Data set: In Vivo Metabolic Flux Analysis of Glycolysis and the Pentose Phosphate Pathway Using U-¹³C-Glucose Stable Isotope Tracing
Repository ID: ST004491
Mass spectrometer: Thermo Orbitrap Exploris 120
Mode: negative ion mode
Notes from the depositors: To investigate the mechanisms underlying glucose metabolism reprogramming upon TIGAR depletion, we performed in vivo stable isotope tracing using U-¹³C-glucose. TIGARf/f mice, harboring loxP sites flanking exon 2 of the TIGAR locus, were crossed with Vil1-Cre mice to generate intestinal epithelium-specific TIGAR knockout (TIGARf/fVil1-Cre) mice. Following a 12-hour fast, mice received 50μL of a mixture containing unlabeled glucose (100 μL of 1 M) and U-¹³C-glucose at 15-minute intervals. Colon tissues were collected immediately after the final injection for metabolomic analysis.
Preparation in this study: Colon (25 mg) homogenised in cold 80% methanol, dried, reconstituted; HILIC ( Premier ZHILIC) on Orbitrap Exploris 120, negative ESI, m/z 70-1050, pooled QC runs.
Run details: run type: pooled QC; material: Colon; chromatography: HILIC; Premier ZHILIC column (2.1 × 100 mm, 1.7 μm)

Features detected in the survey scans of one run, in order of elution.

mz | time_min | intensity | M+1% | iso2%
261.025 | 1.97 | 3.2e5 | - | -
472.028 | 1.97 | 3.0e5 | - | -
860.653 | 1.97 | 2.9e5 | 59 | -
303.050 | 1.97 | 2.6e5 | - | -
118.927 | 1.97 | 2.2e5 | - | -
83.014 | 1.97 | 2.2e5 | - | -
850.668 | 1.97 | 1.9e5 | 61 | -
135.028 | 1.97 | 1.8e5 | - | -
591.074 | 1.98 | 7.0e5 | - | -
443.035 | 1.98 | 5.7e5 | - | -
85.029 | 1.98 | 5.4e5 | - | -
330.069 | 1.98 | 4.8e5 | - | -
825.213 | 1.98 | 3.6e5 | 46 | 17
680.089 | 1.98 | 3.2e5 | 70 | -
237.091 | 1.98 | 2.9e5 | - | -
445.031 | 1.98 | 2.6e5 | - | -
614.054 | 1.98 | 2.6e5 | 27 | -
633.122 | 1.98 | 2.2e5 | 34 | -
412.007 | 1.98 | 2.1e5 | 26 | -
158.939 | 1.98 | 1.4e6 | - | -
384.012 | 1.98 | 6.9e5 | - | -
191.020 | 1.98 | 6.2e5 | 8 | -
383.014 | 1.98 | 2.7e5 | - | -
126.905 | 1.98 | 2.6e5 | - | -
114.949 | 1.98 | 2.4e5 | - | -
409.085 | 1.99 | 2.6e5 | - | -
425.063 | 1.99 | 2.4e5 | - | -
365.050 | 1.99 | 1.9e5 | - | -
349.076 | 2.00 | 4.2e5 | - | -
165.077 | 2.02 | 1.4e6 | 8 | -
220.029 | 2.02 | 3.2e5 | - | -
145.014 | 2.02 | 1.9e5 | - | -
161.022 | 2.03 | 2.2e5 | - | -
211.919 | 2.06 | 2.1e5 | - | -
144.067 | 2.06 | 1.8e5 | - | -
271.940 | 2.08 | 2.7e5 | - | -
211.929 | 2.08 | 2.0e5 | - | -
229.930 | 2.08 | 2.6e5 | - | -
249.007 | 2.09 | 7.8e5 | 9 | 5
393.963 | 2.09 | 2.0e5 | 19 | -
